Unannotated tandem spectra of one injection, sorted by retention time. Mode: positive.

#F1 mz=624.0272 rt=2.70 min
mass/charge = 331.954,351.960,393.970,413.976,415.973,455.988,475.994,477.989,540.006,558.017,622.029
Relative = 0.07,0.04,0.10,0.06,0.05,0.06,0.08,0.10,0.16,0.06,1.00

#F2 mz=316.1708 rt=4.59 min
mass/charge = 69.033,83.049,107.085,111.043,129.054,135.080,165.075,184.048,299.149
Relative = 0.13,0.11,0.56,0.14,0.34,1.00,0.63,0.12,0.16

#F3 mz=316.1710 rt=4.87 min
mass/charge = 69.033,83.049,91.054,99.044,107.085,111.043,129.054,133.064,135.080,165.076,184.048,299.148
Relative = 0.16,0.14,0.07,0.06,0.70,0.13,0.32,0.46,1.00,0.49,0.05,0.14

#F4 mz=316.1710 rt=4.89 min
mass/charge = 69.033,85.028,91.054,107.085,111.044,119.085,129.054,133.064,135.080,147.065,165.075,184.048,299.149
Relative = 0.17,0.15,0.08,0.71,0.13,0.06,0.28,0.37,1.00,0.18,0.52,0.05,0.13

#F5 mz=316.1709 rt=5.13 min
mass/charge = 69.033,83.049,91.053,107.085,111.044,119.084,129.054,133.064,135.080,147.064,165.075,184.048,299.148
Relative = 0.19,0.17,0.09,0.73,0.17,0.07,0.31,0.70,1.00,0.18,0.54,0.04,0.14

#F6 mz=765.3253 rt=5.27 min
mass/charge = 184.049,251.086,318.122,467.192,616.265
Relative = 0.87,1.00,0.32,0.64,0.06

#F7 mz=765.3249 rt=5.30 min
mass/charge = 184.049,251.086,318.122,467.193
Relative = 0.94,1.00,0.34,0.65

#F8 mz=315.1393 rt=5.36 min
mass/charge = 105.069,133.064,135.080,165.075
Relative = 0.10,1.00,0.14,0.10

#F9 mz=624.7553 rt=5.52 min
mass/charge = 133.064,184.048,259.083,331.953,351.960,393.970,413.977,415.972,455.986,475.994,477.990,540.007,558.018,623.033
Relative = 0.07,0.05,0.25,0.05,0.04,0.09,0.05,0.07,0.08,0.09,0.17,0.25,0.09,1.00

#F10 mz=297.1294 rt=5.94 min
mass/charge = 107.085,133.064,135.080
Relative = 0.15,1.00,0.15

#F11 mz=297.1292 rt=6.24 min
mass/charge = 107.085,133.064,135.080
Relative = 0.12,1.00,0.18

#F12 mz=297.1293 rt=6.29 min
mass/charge = 105.069,133.064,135.080
Relative = 0.15,1.00,0.17

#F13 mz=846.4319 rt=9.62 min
mass/charge = 119.085,135.080,415.212,432.239,437.194
Relative = 1.00,0.36,0.52,0.12,0.06

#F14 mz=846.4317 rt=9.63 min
mass/charge = 119.085,135.080,281.138,415.211,432.238,437.193
Relative = 1.00,0.38,0.10,0.60,0.11,0.05

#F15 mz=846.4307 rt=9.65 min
mass/charge = 119.085,135.079,281.138,415.211,432.237,437.193
Relative = 1.00,0.39,0.10,0.61,0.12,0.05

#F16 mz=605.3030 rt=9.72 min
mass/charge = 119.085,133.064,605.309
Relative = 1.00,0.11,0.11

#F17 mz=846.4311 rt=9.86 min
mass/charge = 119.085,135.080,281.138,415.211,432.237
Relative = 1.00,0.39,0.09,0.55,0.10

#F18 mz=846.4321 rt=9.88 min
mass/charge = 119.085,135.080,415.211,437.194
Relative = 1.00,0.32,0.48,0.05

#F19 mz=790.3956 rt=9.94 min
mass/charge = 331.130,387.193,404.219,409.175
Relative = 0.57,1.00,0.11,0.05

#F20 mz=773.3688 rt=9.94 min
mass/charge = 175.015,231.078,275.068,331.130,387.193,773.378
Relative = 0.11,0.07,0.06,1.00,0.89,0.05

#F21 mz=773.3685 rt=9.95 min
mass/charge = 175.015,231.078,275.068,331.130,387.193,773.378
Relative = 0.11,0.07,0.07,1.00,0.99,0.05

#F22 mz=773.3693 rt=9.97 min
mass/charge = 175.015,231.077,275.068,331.130,387.193
Relative = 0.11,0.07,0.07,1.00,0.74

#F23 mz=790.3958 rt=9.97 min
mass/charge = 331.130,387.193,404.219
Relative = 0.60,1.00,0.10

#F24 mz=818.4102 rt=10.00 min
mass/charge = 119.085,133.064,135.080,151.075,279.122,297.133,331.130,387.193,415.211,431.206,437.194
Relative = 0.81,1.00,0.27,0.05,0.08,0.40,0.48,0.67,0.41,0.14,0.14

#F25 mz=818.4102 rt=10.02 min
mass/charge = 107.085,119.085,133.064,135.080,147.064,297.132,331.130,387.193,415.211,431.206,437.194
Relative = 0.04,0.97,1.00,0.31,0.07,0.29,0.43,0.57,0.41,0.10,0.15

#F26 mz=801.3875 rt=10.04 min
mass/charge = 107.084,119.085,135.080,147.064,281.138,415.210
Relative = 0.06,1.00,0.38,0.06,0.09,0.40

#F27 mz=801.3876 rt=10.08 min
mass/charge = 119.085,135.080,281.138,387.193,415.211
Relative = 1.00,0.40,0.09,0.10,0.35

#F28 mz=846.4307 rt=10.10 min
mass/charge = 119.085,120.088,129.054,135.080,147.065,281.138,415.211,432.238,437.193
Relative = 1.00,0.09,0.05,0.34,0.05,0.11,0.62,0.25,0.08

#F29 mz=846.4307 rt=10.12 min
mass/charge = 119.085,120.088,129.054,135.080,147.064,281.138,415.211,432.237,437.193
Relative = 1.00,0.09,0.05,0.34,0.05,0.12,0.62,0.26,0.07

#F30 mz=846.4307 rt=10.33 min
mass/charge = 119.085,120.088,129.054,135.080,147.064,281.138,415.211,432.237,437.193
Relative = 1.00,0.08,0.05,0.33,0.05,0.10,0.57,0.17,0.10

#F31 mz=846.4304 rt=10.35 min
mass/charge = 119.085,129.054,135.080,147.065,281.138,415.211,432.237,437.193
Relative = 1.00,0.05,0.33,0.05,0.10,0.61,0.15,0.11

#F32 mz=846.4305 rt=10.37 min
mass/charge = 119.085,135.080,281.138,415.211,432.237,437.194
Relative = 1.00,0.34,0.10,0.63,0.13,0.11

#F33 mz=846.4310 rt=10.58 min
mass/charge = 119.085,135.080,147.065,281.138,415.211,432.238,437.194
Relative = 1.00,0.38,0.05,0.11,0.55,0.12,0.32

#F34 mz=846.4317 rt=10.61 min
mass/charge = 119.085,135.080,147.064,281.139,415.211,432.238,437.193
Relative = 1.00,0.34,0.04,0.11,0.52,0.12,0.33

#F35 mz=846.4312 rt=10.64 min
mass/charge = 107.085,119.085,120.088,129.054,135.080,147.065,233.075,281.139,415.212,432.238,437.195
Relative = 0.05,1.00,0.16,0.11,0.52,0.11,0.06,0.23,0.58,0.05,0.70

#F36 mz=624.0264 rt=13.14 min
mass/charge = 325.235,393.971,475.994,540.008,622.029
Relative = 0.18,0.06,0.05,0.10,1.00

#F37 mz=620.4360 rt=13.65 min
mass/charge = 125.990,289.943,291.939,331.954,351.959,393.970,455.988,540.006
Relative = 0.13,0.27,0.14,0.35,0.20,0.43,0.37,1.00

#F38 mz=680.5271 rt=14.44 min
mass/charge = 231.143,350.257,353.266
Relative = 0.12,0.12,1.00

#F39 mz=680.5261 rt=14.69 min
mass/charge = 350.258,353.266,515.396
Relative = 0.17,1.00,0.11

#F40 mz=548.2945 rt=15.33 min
mass/charge = 119.085,133.064,263.127,531.274
Relative = 1.00,0.12,0.09,0.17

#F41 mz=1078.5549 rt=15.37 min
mass/charge = 119.085,133.064,263.127,397.201,531.273,548.301
Relative = 1.00,0.13,0.19,0.06,0.41,0.19

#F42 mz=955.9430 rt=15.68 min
mass/charge = 581.243,637.305
Relative = 0.29,1.00

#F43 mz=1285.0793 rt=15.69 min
mass/charge = 581.241,637.305,659.287,966.945,1273.599,1285.094
Relative = 0.07,1.00,0.22,0.05,0.37,0.09

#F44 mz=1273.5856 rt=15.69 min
mass/charge = 581.243,637.306,638.309,1273.602
Relative = 0.16,1.00,0.36,0.31

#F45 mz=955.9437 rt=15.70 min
mass/charge = 581.243,637.305
Relative = 0.31,1.00

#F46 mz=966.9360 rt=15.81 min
mass/charge = 525.181,581.245,637.308,638.311,659.289
Relative = 0.05,0.59,1.00,0.47,0.55

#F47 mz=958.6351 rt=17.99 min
mass/charge = 215.143,223.051,271.205,279.114,335.177,453.123,509.185,565.247,621.310,958.643
Relative = 0.07,0.09,0.15,0.20,0.17,0.10,0.34,0.11,1.00,0.07

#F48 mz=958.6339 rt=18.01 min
mass/charge = 215.143,223.052,271.205,279.114,335.177,453.124,509.185,565.248,621.310,958.643
Relative = 0.06,0.10,0.15,0.18,0.17,0.08,0.36,0.10,1.00,0.06

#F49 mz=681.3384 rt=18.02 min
mass/charge = 159.080,223.051,241.062,271.205,279.114,297.126,335.178,453.122,509.186,621.309
Relative = 0.05,0.48,0.05,0.14,0.34,0.07,0.10,0.17,0.23,1.00

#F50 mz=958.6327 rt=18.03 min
mass/charge = 215.142,223.052,271.206,279.114,335.177,453.124,509.185,565.248,621.310,958.643
Relative = 0.08,0.13,0.15,0.22,0.19,0.09,0.36,0.09,1.00,0.07

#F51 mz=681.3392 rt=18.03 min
mass/charge = 159.080,223.052,241.061,279.114,335.178,453.123,509.186,621.309
Relative = 0.04,0.49,0.06,0.43,0.07,0.20,0.26,1.00

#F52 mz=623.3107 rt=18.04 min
mass/charge = 147.116,175.016,193.041,205.040,215.142,223.051,241.063,271.206,279.115,297.125,321.028,331.953,335.177,397.060,413.978,453.124,509.185,540.006,565.247
Relative = 0.08,0.07,0.05,0.05,0.18,1.00,0.16,0.19,0.52,0.10,0.05,0.04,0.17,0.08,0.05,0.17,0.20,0.10,0.31

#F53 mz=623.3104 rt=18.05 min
mass/charge = 147.116,159.081,175.015,205.042,215.143,223.052,241.062,271.205,279.114,297.125,321.028,335.177,397.061,413.976,453.123,509.186,540.006,565.248
Relative = 0.07,0.08,0.07,0.05,0.16,1.00,0.16,0.18,0.48,0.11,0.04,0.16,0.07,0.05,0.15,0.19,0.12,0.26

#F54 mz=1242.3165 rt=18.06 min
mass/charge = 622.029,623.032
Relative = 1.00,0.13

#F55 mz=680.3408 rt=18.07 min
mass/charge = 147.116,193.040,215.143,223.052,241.062,271.205,279.115,297.126,335.177,397.060,453.123,509.186,621.309
Relative = 0.06,0.05,0.19,0.62,0.09,0.20,0.52,0.10,0.10,0.06,0.21,0.30,1.00

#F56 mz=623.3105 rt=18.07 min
mass/charge = 147.116,159.080,175.015,205.041,215.143,223.051,241.063,271.206,279.114,297.124,321.028,335.177,393.971,397.062,453.122,509.186,540.006,565.247
Relative = 0.08,0.08,0.07,0.05,0.17,1.00,0.13,0.16,0.48,0.09,0.05,0.16,0.05,0.08,0.14,0.18,0.10,0.27

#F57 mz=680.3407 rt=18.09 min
mass/charge = 223.052,241.062,271.206,279.114,297.126,335.177,453.123,509.186,621.310
Relative = 0.54,0.07,0.18,0.39,0.06,0.08,0.20,0.27,1.00

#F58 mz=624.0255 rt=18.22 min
mass/charge = 119.085,393.971,540.007,622.029
Relative = 0.04,0.07,0.11,1.00

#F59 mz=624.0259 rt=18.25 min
mass/charge = 119.086,331.954,393.971,540.007,622.028
Relative = 0.04,0.04,0.05,0.11,1.00

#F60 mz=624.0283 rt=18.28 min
mass/charge = 119.085,393.971,540.006,622.029
Relative = 0.06,0.05,0.11,1.00

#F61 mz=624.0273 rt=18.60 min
mass/charge = 119.085,331.955,393.972,540.007,622.029
Relative = 0.11,0.05,0.06,0.13,1.00

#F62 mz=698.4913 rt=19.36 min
mass/charge = 91.055,119.085,653.441,698.499
Relative = 0.04,1.00,0.10,0.24

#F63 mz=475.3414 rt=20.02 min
mass/charge = 150.970,152.948,166.965,193.017,200.970,209.011,211.027,225.006,227.022,229.037,249.079,267.090,283.085,305.141,323.153,475.345
Relative = 0.15,0.10,0.12,0.77,0.10,0.21,0.22,0.05,0.13,0.04,0.24,0.23,0.20,0.05,0.06,1.00

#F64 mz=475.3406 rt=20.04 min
mass/charge = 136.954,150.969,152.949,166.964,168.944,182.959,193.016,200.970,207.032,209.011,211.027,225.006,227.022,247.063,249.079,265.074,267.089,283.085,305.142,321.136,323.152,475.345
Relative = 0.12,0.21,0.15,0.18,0.09,0.10,0.96,0.07,0.07,0.26,0.23,0.06,0.14,0.05,0.28,0.15,0.27,0.19,0.07,0.05,0.06,1.00

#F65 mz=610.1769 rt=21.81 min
mass/charge = 73.046,147.065,149.044,167.055,221.084,239.095,266.999,281.051,285.010,299.062,355.070,400.985,418.996,577.128,610.184
Relative = 0.98,0.27,0.54,0.22,0.44,0.54,0.30,0.32,0.59,0.47,1.00,0.12,0.11,0.05,0.69

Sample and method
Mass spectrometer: impact II
Study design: Three clinical Burkholderia cenocepacia strains were grown in synthetic cystic fibrosis sputum medium (SCFM2) and LB, with or without trimethoprim, and harvested at 24 and 48 h. The study compares secondary metabolite production across medium, antibiotic and strain.
Preparation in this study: Cultures extracted by ethyl acetate liquid-liquid or C18 SPE; dried extracts in 80% MeOH; Kinetex C18 UHPLC, water/MeCN with formic acid, Bruker Impact II Qq-TOF, positive ESI, data-dependent MS/MS.
Material: pyrazine N-oxide standard
Run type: standard
Data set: Burkholderia trimethoprim SCFM2vsLB
